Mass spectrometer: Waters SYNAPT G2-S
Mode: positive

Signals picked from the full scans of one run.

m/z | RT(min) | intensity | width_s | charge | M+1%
115.951 | 0.20 | 9.7e2 | 16 | - | -
1130.254 | 0.21 | 1.0e3 | 9 | - | -
910.198 | 0.58 | 1.0e3 | 16 | - | -
1055.237 | 0.64 | 1.2e3 | 5 | - | -
909.213 | 0.65 | 1.0e3 | 7 | - | -
1054.232 | 0.65 | 2.0e3 | 45 | - | -
1055.232 | 0.77 | 2.0e3 | 25 | - | -
268.284 | 0.81 | 1.4e3 | 15 | - | -
688.158 | 0.82 | 9.6e2 | 9 | 1 | 37
1128.244 | 0.82 | 1.1e3 | 10 | - | -
1057.229 | 0.87 | 1.2e3 | 20 | - | -
687.158 | 0.87 | 1.8e3 | 27 | - | -
983.224 | 1.10 | 1.1e3 | 5 | - | -
376.237 | 1.19 | 3.9e3 | 3 | 1 | 23
449.321 | 1.19 | 2.8e3 | 3 | 1 | 30
434.286 | 1.21 | 1.6e3 | 5 | 1 | 20
421.292 | 1.21 | 9.7e2 | 3 | - | -
687.158 | 1.27 | 1.8e3 | 28 | - | -
835.187 | 1.28 | 1.6e3 | 54 | - | -
332.336 | 1.35 | 1.0e3 | 6 | - | -
613.145 | 1.39 | 1.3e3 | 24 | - | -
332.387 | 1.39 | 2.9e3 | 12 | - | -
306.288 | 1.42 | 1.1e3 | 5 | - | -
688.154 | 1.42 | 9.8e2 | 2 | - | -
284.314 | 1.44 | 7.3e3 | 3 | 1 | 22
1056.229 | 1.44 | 1.5e3 | 15 | - | -
1054.232 | 1.44 | 1.5e3 | 18 | - | -
596.164 | 1.44 | 9.7e2 | 3 | 1 | 26
348.305 | 1.45 | 1.4e3 | 4 | 1 | 18
202.168 | 1.47 | 1.1e3 | 4 | - | -
835.189 | 1.48 | 1.3e3 | 13 | - | -
214.240 | 1.48 | 5.2e3 | 4 | 1 | 14
760.174 | 1.48 | 3.7e3 | 6 | - | -
908.201 | 1.48 | 2.5e3 | 21 | - | -
242.270 | 1.48 | 2.0e3 | 6 | 1 | 23
286.293 | 1.48 | 1.2e3 | 3 | - | -
982.215 | 1.49 | 2.3e3 | 15 | - | -
338.142 | 1.49 | 9.8e2 | 6 | - | -
149.018 | 1.50 | 4.9e3 | 4 | 1 | 9
258.263 | 1.50 | 4.2e3 | 3 | 1 | 12
182.179 | 1.52 | 9.0e3 | 3 | 1 | 14
240.218 | 1.52 | 4.5e3 | 3 | 1 | 19
230.234 | 1.52 | 2.6e3 | 3 | 1 | 21
268.247 | 1.52 | 1.9e3 | 3 | - | -
343.274 | 1.52 | 1.6e3 | 3 | - | -
394.283 | 1.52 | 1.5e3 | 3 | - | -
400.316 | 1.52 | 1.2e3 | 3 | - | -
301.267 | 1.54 | 1.1e3 | 3 | - | -
111.085 | 1.55 | 1.3e3 | 11 | - | -
335.099 | 1.55 | 1.3e3 | 2 | - | -
139.994 | 1.61 | 1.0e3 | 13 | - | -
194.106 | 1.62 | 2.2e3 | 16 | - | -
983.208 | 1.66 | 1.0e3 | 4 | - | -
352.193 | 1.66 | 9.9e2 | 13 | - | -
1056.231 | 1.67 | 1.7e3 | 11 | - | -
1054.231 | 1.69 | 2.3e3 | 56 | - | -
1129.240 | 1.71 | 9.9e2 | 2 | - | -
1130.257 | 1.72 | 1.4e3 | 3 | - | -
1129.247 | 1.81 | 1.7e3 | 10 | 1 | 109
752.192 | 1.85 | 1.0e3 | 3 | - | -
1055.237 | 1.86 | 1.9e3 | 5 | - | -
1128.244 | 1.89 | 1.7e3 | 26 | 1 | 113
1055.231 | 1.91 | 2.2e3 | 45 | - | -
1057.229 | 1.91 | 1.6e3 | 29 | - | -
280.080 | 1.91 | 9.6e2 | 5 | - | -
1131.245 | 1.92 | 1.3e3 | 6 | - | -
909.201 | 1.99 | 1.9e3 | 17 | - | -
686.159 | 1.99 | 4.5e3 | 136 | 1 | 46
214.240 | 1.99 | 2.8e3 | 30 | - | -
258.263 | 1.99 | 1.2e3 | 27 | - | -
762.170 | 1.99 | 1.1e3 | 13 | - | -
980.216 | 2.00 | 2.9e3 | 23 | - | -
1128.250 | 2.00 | 1.1e3 | 5 | - | -
834.187 | 2.01 | 3.4e3 | 32 | 1 | 56
983.214 | 2.01 | 1.8e3 | 22 | - | -
281.034 | 2.03 | 1.1e3 | 12 | - | -
758.174 | 2.08 | 7.9e3 | 123 | 1 | 76
832.188 | 2.09 | 4.8e3 | 35 | 1 | 83
981.217 | 2.09 | 3.0e3 | 34 | 1 | 89
1056.230 | 2.09 | 2.2e3 | 35 | 1 | 47
906.202 | 2.09 | 3.7e3 | 32 | 1 | 84
182.070 | 2.09 | 1.0e3 | 25 | - | -
112.889 | 2.10 | 1.4e3 | 32 | - | -
752.189 | 2.10 | 1.2e3 | 15 | - | -
836.183 | 2.13 | 1.0e3 | 8 | - | -
242.269 | 2.16 | 1.8e3 | 26 | - | -
538.131 | 2.16 | 1.0e3 | 25 | - | -
514.503 | 2.16 | 2.0e4 | 16 | 1 | 43
486.473 | 2.16 | 1.2e4 | 15 | 1 | 38
684.160 | 2.16 | 8.1e3 | 160 | - | -
570.561 | 2.16 | 1.2e3 | 18 | 1 | 44
688.157 | 2.16 | 1.0e3 | 15 | - | -
611.147 | 2.17 | 3.5e3 | 143 | - | -
612.145 | 2.17 | 2.6e3 | 97 | - | -
751.193 | 2.17 | 1.7e3 | 5 | - | -
458.444 | 2.22 | 1.8e4 | 19 | 1 | 35
269.083 | 2.22 | 9.6e2 | 31 | - | -
610.146 | 2.22 | 5.5e3 | 143 | - | -
685.161 | 2.22 | 5.3e3 | 153 | - | -
149.018 | 2.22 | 2.6e3 | 36 | 1 | 18
355.048 | 2.22 | 1.2e3 | 22 | - | -
488.480 | 2.22 | 1.1e3 | 12 | - | -
402.385 | 2.25 | 1.2e3 | 13 | - | -
230.233 | 2.26 | 9.7e2 | 8 | - | -
326.358 | 2.29 | 2.7e3 | 18 | 1 | 28
550.594 | 2.33 | 1.8e3 | 66 | - | -
388.370 | 2.34 | 1.2e3 | 25 | - | -
139.994 | 2.34 | 9.7e2 | 29 | - | -
268.283 | 2.39 | 1.9e3 | 24 | - | -
360.341 | 2.39 | 1.2e5 | 38 | - | -
240.254 | 2.39 | 9.2e3 | 33 | - | -
332.311 | 2.40 | 6.5e5 | 34 | 1 | 23
361.344 | 2.40 | 2.8e4 | 37 | 1 | 13
241.257 | 2.40 | 2.1e3 | 13 | - | -
537.133 | 2.40 | 1.1e3 | 36 | - | -
306.287 | 2.41 | 1.2e3 | 6 | - | -
212.225 | 2.44 | 1.2e3 | 29 | - | -
112.889 | 2.45 | 1.4e3 | 11 | - | -
335.321 | 2.46 | 1.2e3 | 12 | - | -
304.281 | 2.46 | 7.7e4 | 36 | 1 | 21
332.339 | 2.46 | 2.2e3 | 13 | - | -
984.214 | 2.46 | 9.6e2 | 6 | - | -
284.314 | 2.56 | 6.1e3 | 34 | - | -
346.289 | 2.61 | 1.0e3 | 19 | - | -
285.317 | 2.63 | 1.4e3 | 25 | - | -
348.305 | 2.68 | 1.3e3 | 26 | - | -
154.077 | 2.78 | 1.0e3 | 14 | - | -
910.199 | 2.81 | 9.6e2 | 24 | - | -
1055.232 | 2.84 | 2.1e3 | 28 | - | -
1128.244 | 2.91 | 1.3e3 | 38 | - | -
149.018 | 2.96 | 3.0e3 | 133 | - | -
242.269 | 2.98 | 1.1e3 | 38 | - | -
687.162 | 3.11 | 1.4e3 | 11 | - | -
536.132 | 3.18 | 2.2e3 | 91 | - | -
139.994 | 3.25 | 1.0e3 | 11 | - | -
1054.229 | 3.28 | 1.7e3 | 13 | - | -
1056.242 | 3.29 | 1.2e3 | 3 | - | -
908.202 | 3.30 | 2.8e3 | 56 | - | -
1128.255 | 3.31 | 9.9e2 | 3 | - | -
1131.246 | 3.33 | 1.1e3 | 11 | - | -
909.202 | 3.34 | 1.4e3 | 32 | - | -
761.172 | 3.47 | 2.1e3 | 23 | - | -
538.130 | 3.47 | 1.1e3 | 27 | - | -
910.199 | 3.48 | 1.0e3 | 13 | 1 | 44
1129.245 | 3.51 | 1.5e3 | 12 | - | -
1054.231 | 3.51 | 2.0e3 | 28 | - | -
760.173 | 3.51 | 3.8e3 | 87 | - | -
981.217 | 3.51 | 2.3e3 | 66 | - | -
1056.229 | 3.51 | 1.8e3 | 61 | - | -
613.144 | 3.51 | 1.1e3 | 24 | - | -
762.172 | 3.51 | 9.8e2 | 34 | 1 | 26
1055.231 | 3.57 | 1.8e3 | 35 | - | -
687.162 | 3.58 | 1.4e3 | 7 | - | -
983.214 | 3.65 | 1.5e3 | 13 | - | -
1057.236 | 3.67 | 9.8e2 | 2 | 1 | 66
536.132 | 3.74 | 2.2e3 | 54 | - | -
268.283 | 3.74 | 1.2e3 | 45 | - | -
761.173 | 3.77 | 2.0e3 | 50 | - | -
982.216 | 3.78 | 2.2e3 | 79 | - | -
909.193 | 3.78 | 1.0e3 | 9 | 1 | 25
759.175 | 3.79 | 4.5e3 | 114 | - | -
112.889 | 3.79 | 1.6e3 | 93 | - | -
687.158 | 3.79 | 1.4e3 | 11 | - | -
1130.255 | 3.95 | 1.0e3 | 4 | - | -
983.217 | 3.97 | 1.4e3 | 20 | - | -
1055.233 | 4.01 | 1.7e3 | 48 | - | -
355.048 | 4.01 | 1.0e3 | 11 | - | -
687.158 | 4.13 | 1.4e3 | 29 | - | -
909.203 | 4.24 | 1.4e3 | 24 | - | -
285.316 | 4.24 | 1.1e3 | 20 | - | -
1056.236 | 4.25 | 1.5e3 | 5 | - | -
242.269 | 4.41 | 9.8e2 | 13 | - | -
686.159 | 4.47 | 2.5e3 | 30 | - | -
1056.230 | 4.47 | 1.6e3 | 43 | - | -
835.187 | 4.64 | 1.1e3 | 17 | - | -
1057.232 | 4.81 | 1.0e3 | 14 | - | -
306.288 | 4.81 | 1.1e3 | 30 | - | -
1056.233 | 4.85 | 1.2e3 | 6 | - | -
835.191 | 4.89 | 1.0e3 | 15 | - | -
258.263 | 5.02 | 1.3e3 | 81 | 1 | 20
242.269 | 5.03 | 1.2e3 | 12 | - | -
909.208 | 5.03 | 9.8e2 | 3 | - | -
550.595 | 5.04 | 1.3e3 | 20 | - | -
686.159 | 5.06 | 1.7e3 | 22 | - | -
751.186 | 5.11 | 2.4e3 | 37 | - | -
752.189 | 5.29 | 1.2e3 | 28 | - | -
1056.235 | 5.46 | 9.6e2 | 5 | - | -
751.186 | 5.53 | 1.8e3 | 10 | 1 | 37
1056.227 | 5.57 | 1.4e3 | 15 | - | -
111.085 | 5.68 | 9.6e2 | 8 | - | -
1057.229 | 5.68 | 1.1e3 | 15 | - | -
833.189 | 5.72 | 3.4e3 | 71 | - | -
982.215 | 5.72 | 2.5e3 | 62 | - | -
909.205 | 5.73 | 1.7e3 | 6 | 1 | 54
1130.252 | 5.73 | 1.3e3 | 2 | 1 | 65
907.203 | 5.73 | 3.0e3 | 17 | - | -
834.187 | 5.73 | 3.0e3 | 69 | - | -
1055.231 | 5.73 | 2.3e3 | 61 | 1 | 79
1054.231 | 5.73 | 1.7e3 | 20 | - | -
610.146 | 5.73 | 1.3e3 | 32 | 1 | 41
